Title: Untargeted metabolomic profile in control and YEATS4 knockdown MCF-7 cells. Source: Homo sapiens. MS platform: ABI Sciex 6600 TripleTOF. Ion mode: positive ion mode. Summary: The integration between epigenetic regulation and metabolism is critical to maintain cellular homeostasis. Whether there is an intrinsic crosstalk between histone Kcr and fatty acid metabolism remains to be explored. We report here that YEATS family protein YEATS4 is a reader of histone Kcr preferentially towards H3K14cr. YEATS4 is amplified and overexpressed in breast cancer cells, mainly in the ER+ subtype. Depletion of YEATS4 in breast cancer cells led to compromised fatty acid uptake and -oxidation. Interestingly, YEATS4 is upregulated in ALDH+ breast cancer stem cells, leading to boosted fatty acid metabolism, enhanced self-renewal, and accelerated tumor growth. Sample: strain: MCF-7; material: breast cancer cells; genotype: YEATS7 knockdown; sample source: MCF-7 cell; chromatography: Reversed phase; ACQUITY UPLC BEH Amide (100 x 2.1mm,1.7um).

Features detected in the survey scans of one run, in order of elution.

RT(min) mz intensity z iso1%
6.84 874.115 1.6e3 - -
6.84 760.428 1.5e3 - -
6.84 587.142 1.4e3 - -
6.86 416.240 1.3e4 1 20
6.86 1011.224 1.2e4 1 41
6.86 768.127 6.1e3 - -
6.86 205.093 6.0e3 - -
6.86 683.115 5.9e3 2 66
6.86 195.010 5.8e3 - -
6.86 769.126 5.3e3 1 27
6.86 675.131 5.1e3 2 47
6.86 702.101 3.4e3 1 63
6.86 307.093 2.8e3 - -
6.86 619.287 2.8e3 - -
6.86 1014.684 2.6e3 - -
6.86 859.011 2.5e3 2 115
6.86 327.020 1.6e3 - -
6.86 768.410 1.6e3 - -
6.86 1025.680 1.6e3 - -
6.86 645.328 1.6e3 - -
6.86 825.423 1.4e3 - -
6.86 948.521 1.4e3 2 114
6.86 441.191 1.3e3 - -
6.87 564.072 8.6e3 - -
6.87 176.108 6.3e3 - -
6.87 185.083 5.5e3 - -
6.87 111.077 5.4e3 - -
6.87 317.204 5.0e3 - -
6.87 734.333 5.0e3 1 40
6.87 668.139 4.4e3 - -
6.87 427.067 4.2e3 - -
6.87 375.201 4.1e3 - -
6.87 517.294 3.6e3 - -
6.87 858.144 3.5e3 1 35
6.87 133.065 3.1e3 - -
6.87 250.103 2.8e3 - -
6.87 1006.707 2.6e3 2 110
6.87 1033.215 2.5e3 - -
6.87 362.171 2.5e3 - -
6.87 492.209 2.4e3 - -
6.87 384.564 2.4e3 - -
6.87 408.126 2.2e3 - -
6.87 546.226 2.1e3 - -
6.87 659.873 1.9e3 - -
6.87 1017.694 1.8e3 1 42
6.87 844.152 1.6e3 - -
6.87 536.186 1.6e3 - -
6.87 413.230 1.5e3 - -
6.87 429.172 1.3e3 - -
6.87 679.154 1.3e3 - -
6.88 580.039 9.2e3 1 16
6.88 568.205 6.0e3 1 20
6.88 357.069 4.9e3 - -
6.88 801.479 4.7e3 - -
6.88 225.215 4.2e3 1 23
6.88 444.107 3.0e3 - -
6.88 752.063 2.8e3 1 49
6.88 374.109 2.6e3 - -
6.88 346.060 2.3e3 - -
6.88 252.116 2.1e3 - -
6.88 529.235 2.0e3 - -
6.88 412.151 2.0e3 - -
6.88 365.152 1.9e3 - -
6.88 767.126 1.9e3 - -
6.88 182.063 1.9e3 - -
6.88 690.138 1.8e3 1 63
6.88 562.030 1.4e3 - -
6.88 361.080 1.4e3 - -
6.88 819.436 1.4e3 - -
6.88 318.143 1.4e3 - -
6.88 174.093 1.4e3 - -
6.88 466.000 1.3e3 - -
6.88 239.158 1.3e3 - -
6.88 880.125 1.3e3 - -
6.89 397.180 3.3e3 1 30
6.89 456.230 2.4e3 - -
6.89 452.062 2.2e3 - -
6.89 80.051 2.1e3 - -
6.89 272.099 1.8e3 - -
6.89 531.155 1.7e3 - -
6.89 561.325 1.5e3 - -
6.89 573.234 1.3e3 - -
6.90 404.232 2.6e3 - -
6.90 586.356 2.4e3 1 37
6.90 682.154 1.5e3 - -
6.91 218.158 2.7e3 - -
6.91 420.225 1.4e3 - -
6.91 386.033 1.4e3 - -
6.92 460.258 1.1e4 1 31
6.92 874.489 5.5e3 1 54
6.92 437.746 4.5e3 2 46
6.92 448.234 2.9e3 - -
6.92 472.259 2.3e3 - -
6.92 131.058 1.8e3 - -
6.92 468.113 1.7e3 - -
6.93 497.077 3.1e3 - -
6.93 988.195 3.0e3 1 54
6.93 1010.176 2.5e3 - -
6.93 364.079 2.1e3 - -
6.93 363.214 1.7e3 - -
6.93 375.211 1.6e3 - -
6.93 694.115 1.6e3 - -
6.93 458.098 1.4e3 - -
6.94 347.038 1.4e4 - -
6.94 649.107 7.7e3 - -
6.94 268.112 2.3e3 - -
6.94 363.005 2.0e3 - -
6.94 875.189 1.5e3 - -
6.95 180.094 1.2e4 - -
6.95 559.127 9.0e3 1 21
6.95 97.031 7.6e3 - -
6.95 132.080 4.7e3 - -
6.95 114.069 4.5e3 - -
6.95 315.071 4.2e3 - -
6.95 216.022 2.9e3 - -
6.95 407.786 2.6e3 - -
6.95 290.031 2.4e3 - -
6.95 194.040 1.9e3 - -
6.95 558.082 1.9e3 - -
6.95 519.146 1.8e3 - -
6.95 821.141 1.6e3 - -
6.95 821.806 1.4e3 - -
6.95 302.074 1.4e3 - -
6.95 390.214 1.3e3 - -
6.95 619.096 1.3e3 - -
6.97 511.117 1.1e4 1 18
6.97 378.087 7.4e3 - -
6.97 264.049 7.4e3 - -
6.97 245.069 6.9e3 2 16
6.97 360.075 6.0e3 - -
6.97 637.163 4.7e3 - -
6.97 292.115 4.4e3 - -
6.97 813.186 2.8e3 - -
6.97 983.024 2.8e3 2 101
6.97 593.111 2.2e3 - -
6.97 502.271 1.7e3 - -
6.97 261.165 1.5e3 - -
6.97 498.762 1.4e3 2 75
6.97 280.111 1.3e3 - -
6.98 343.067 1.2e4 1 16
6.98 631.197 9.1e3 - -
6.98 287.099 8.4e3 - -
6.98 310.100 8.1e3 - -
6.98 729.076 7.8e3 1 25
6.98 158.050 6.9e3 - -
6.98 269.087 4.8e3 - -
6.98 227.075 2.4e3 - -
6.98 241.090 2.4e3 - -
6.98 857.722 2.1e3 - -
6.98 380.092 1.5e3 - -
6.98 857.972 1.5e3 - -
6.98 251.133 1.5e3 - -
6.98 292.994 1.4e3 - -
6.98 224.073 1.3e3 - -
6.99 589.068 1.2e4 - -
6.99 420.178 1.1e4 1 16
6.99 567.085 1.1e4 - -
6.99 546.224 3.8e3 - -
6.99 535.245 3.7e3 - -
6.99 809.043 3.1e3 - -
6.99 913.121 2.6e3 - -
6.99 274.982 1.5e3 - -
6.99 746.103 1.4e3 - -
6.99 700.129 1.4e3 - -
7.00 345.084 1.3e4 - -
7.00 303.598 3.7e3 - -
7.00 244.144 2.7e3 2 32
7.00 459.189 2.2e3 - -
7.00 855.456 1.8e3 1 55
7.00 471.200 1.6e3 - -
7.00 559.245 1.4e3 - -
7.00 631.818 1.4e3 - -
7.01 479.264 1.3e4 1 25
7.01 515.219 3.5e3 - -
7.01 961.524 2.8e3 1 49
7.01 144.070 2.6e3 - -
7.01 507.301 2.1e3 2 66
7.01 196.080 1.3e3 - -
7.02 590.143 1.2e4 1 25
7.02 186.083 6.2e3 1 9
7.02 304.173 4.6e3 - -
7.02 83.062 3.5e3 - -
7.02 342.177 3.1e3 - -
7.02 606.116 3.1e3 1 33
7.02 138.059 3.0e3 - -
7.02 363.095 2.5e3 - -
7.02 532.303 1.9e3 - -
7.02 457.210 1.3e3 - -
7.04 331.059 7.7e3 - -
7.04 508.190 6.9e3 1 24
7.04 339.109 6.1e3 - -
7.04 342.181 3.4e3 - -
7.04 661.862 3.0e3 - -
7.04 662.117 2.6e3 - -
7.04 160.066 1.9e3 - -
7.04 256.102 1.5e3 - -
7.05 134.049 8.3e3 - -
7.05 416.231 5.5e3 1 27
7.05 564.324 4.9e3 2 61
7.05 313.076 4.2e3 - -
7.05 291.091 3.7e3 - -
7.05 238.047 3.3e3 - -
7.05 217.114 3.0e3 - -
7.05 881.815 1.8e3 3 147
7.05 193.034 1.3e3 - -
7.06 170.098 1.3e4 - -
7.06 275.181 5.1e3 - -
7.06 589.306 4.0e3 - -
7.06 361.092 3.9e3 1 23
7.06 1127.643 3.1e3 1 59
7.06 647.384 2.8e3 - -
7.06 575.315 1.6e3 1 38
7.06 377.066 1.4e3 - -
7.07 124.090 9.0e3 - -
7.07 818.416 4.1e3 2 80
7.07 757.119 3.2e3 - -
7.07 647.390 2.7e3 - -
7.07 137.050 1.7e3 - -
7.09 366.110 2.9e3 - -
7.09 264.111 2.7e3 - -
7.09 401.230 2.4e3 - -
7.09 93.047 2.2e3 - -
7.09 1198.103 2.0e3 2 131
7.09 95.063 1.8e3 - -
7.09 928.570 1.6e3 2 111
7.09 517.272 1.4e3 1 41
7.09 289.173 1.3e3 - -
7.10 330.086 1.1e4 - -
7.10 245.067 9.1e3 1 10
7.10 343.247 8.5e3 1 21
7.10 175.125 6.5e3 - -
7.10 346.060 4.0e3 - -
7.10 400.245 3.2e3 - -
7.10 1187.612 2.8e3 2 80
7.10 358.136 2.7e3 - -
7.10 261.040 2.3e3 - -
7.10 387.214 2.2e3 - -
7.10 328.069 2.2e3 - -
7.10 244.174 1.7e3 - -
7.10 1005.508 1.7e3 3 172
7.10 1103.646 1.6e3 - -
7.10 1103.898 1.6e3 - -
7.10 280.105 1.6e3 - -
7.10 266.052 1.4e3 - -
7.10 359.206 1.4e3 - -
7.11 586.261 1.1e4 - -
7.11 134.031 8.6e3 - -
7.11 302.075 8.0e3 1 11
7.11 98.978 5.8e3 - -
7.11 324.058 5.5e3 - -
7.11 378.072 3.4e3 - -
7.11 168.070 2.3e3 - -
7.11 420.180 2.1e3 - -
7.11 160.047 1.6e3 - -
7.11 88.024 1.5e3 - -
7.13 1189.705 4.7e3 2 123
7.13 793.471 4.3e3 3 126
7.13 800.796 3.3e3 3 111
7.13 622.798 2.4e3 - -
7.13 374.229 2.2e3 - -
7.13 611.806 2.1e3 2 59
7.14 651.397 3.0e3 2 69
7.14 604.328 2.6e3 1 34
7.14 692.855 2.0e3 - -
7.14 661.144 1.5e3 - -
7.14 315.184 1.5e3 2 32
7.14 331.087 1.4e3 - -
7.15 527.179 7.8e3 1 19
7.15 466.033 1.8e3 - -
7.15 708.136 1.4e3 - -
7.17 560.301 1.3e4 1 24
7.17 272.182 6.1e3 1 13
7.17 246.190 4.6e3 - -
7.17 522.223 2.9e3 1 28
7.17 443.308 2.3e3 2 50
7.17 448.233 2.0e3 - -
7.17 349.197 1.9e3 - -
7.17 727.358 1.8e3 - -
7.17 475.226 1.5e3 - -
7.17 373.223 1.5e3 - -
7.18 280.654 4.9e3 2 26
7.18 554.267 3.5e3 - -
7.18 661.354 2.6e3 1 36
7.18 319.173 2.5e3 - -
7.18 822.393 2.3e3 - -
7.18 290.157 2.3e3 - -
7.18 576.252 2.1e3 - -
7.20 98.987 9.6e3 - -
7.20 1131.494 7.8e3 - -
7.20 1131.202 7.6e3 1 15
7.20 1134.346 7.2e3 1 16
7.20 1134.205 6.1e3 1 25
7.20 331.179 5.5e3 2 40
7.20 1134.064 5.4e3 1 38
7.20 603.241 5.2e3 - -
7.20 990.054 4.3e3 - -
7.20 989.930 4.2e3 2 64
7.20 990.178 3.9e3 - -
7.20 992.308 3.6e3 2 85
7.20 1130.916 3.5e3 1 73
7.20 1137.630 2.7e3 - -
7.20 989.803 2.7e3 2 123
7.20 1137.484 2.7e3 - -
7.20 991.932 2.6e3 2 161
7.20 185.048 2.5e3 - -
7.20 1137.339 2.2e3 - -
7.20 473.167 1.8e3 - -
7.20 305.013 1.8e3 - -
7.20 990.554 1.8e3 - -
7.20 882.046 1.7e3 - -
7.20 880.163 1.7e3 - -
7.20 1137.057 1.6e3 1 96
7.20 638.353 1.6e3 2 79
7.20 880.044 1.6e3 - -
7.20 340.024 1.5e3 - -
7.20 989.675 1.5e3 1 83
7.20 783.780 1.5e3 - -
7.20 1136.489 1.4e3 - -
7.20 995.678 1.3e3 - -
7.21 1131.347 8.0e3 - -
7.21 72.083 7.5e3 - -
7.21 1134.488 7.3e3 - -
7.21 248.044 7.0e3 - -
7.21 1133.638 5.9e3 1 105
7.21 1131.061 5.9e3 1 43
7.21 1133.781 5.8e3 1 78
7.21 1131.634 5.6e3 - -
7.21 1133.922 5.4e3 1 71
7.21 517.142 5.0e3 1 18
7.21 1133.493 4.3e3 - -
7.21 992.182 4.2e3 2 79
7.21 992.056 4.2e3 2 81
7.21 225.024 4.1e3 - -
7.21 1131.775 4.0e3 - -
7.21 116.014 3.8e3 - -
7.21 543.070 2.7e3 - -
7.21 1137.770 2.2e3 - -
7.21 1133.351 2.0e3 - -
7.21 1137.202 1.9e3 1 61
7.21 1151.097 1.9e3 2 102
7.21 1136.914 1.8e3 1 101
7.21 1136.775 1.8e3 - -
7.21 80.976 1.7e3 - -
7.21 163.064 1.7e3 - -
7.21 417.178 1.6e3 - -
7.21 1136.633 1.4e3 - -
7.21 407.244 1.4e3 - -
7.21 1171.636 1.3e3 - -
7.22 360.152 4.8e3 1 21
7.22 180.092 3.5e3 - -
7.22 584.112 2.9e3 1 19
7.22 595.989 2.4e3 3 75
7.22 145.054 2.1e3 - -
7.22 493.128 1.9e3 - -
7.22 1035.951 1.6e3 - -
7.22 1035.699 1.3e3 2 67
7.23 112.054 1.1e4 1 5
7.23 374.170 1.0e4 - -
7.23 148.065 8.7e3 - -
7.23 263.097 7.4e3 - -
7.23 328.088 5.8e3 - -
7.23 567.335 3.7e3 1 30
7.23 679.155 3.0e3 1 31
7.23 920.847 2.1e3 - -
7.23 921.067 1.7e3 - -
7.23 384.041 1.6e3 - -
7.23 1035.823 1.5e3 - -
7.23 1038.571 1.5e3 - -
7.23 921.181 1.3e3 - -
7.25 276.165 6.3e3 - -
7.25 567.339 4.0e3 1 28
7.25 669.827 3.8e3 2 60
7.25 904.390 2.4e3 - -
7.25 400.160 1.5e3 - -
7.26 424.234 6.1e3 2 40
7.26 847.465 5.7e3 1 40
7.26 346.055 5.3e3 - -
7.26 249.081 3.3e3 - -
7.26 451.258 1.4e3 - -
7.26 504.200 1.3e3 - -
7.26 926.371 1.3e3 - -
7.28 318.189 2.0e3 - -
7.28 600.312 1.6e3 - -
7.29 677.918 5.1e3 2 72
7.29 391.209 4.2e3 1 21
7.29 362.077 2.2e3 - -
7.30 1057.916 8.0e3 3 144
7.30 474.760 7.9e3 2 42
7.30 1065.247 5.8e3 3 163
7.30 360.154 4.8e3 - -
7.30 948.516 4.4e3 1 45
7.30 737.425 4.2e3 2 71
7.30 1063.594 2.9e3 3 154
7.30 594.297 1.9e3 - -
7.30 375.237 1.6e3 - -
7.32 386.062 6.7e3 1 18
7.32 98.978 4.9e3 - -
7.32 605.155 2.7e3 1 28
7.32 553.158 2.1e3 - -
7.32 442.060 1.9e3 - -
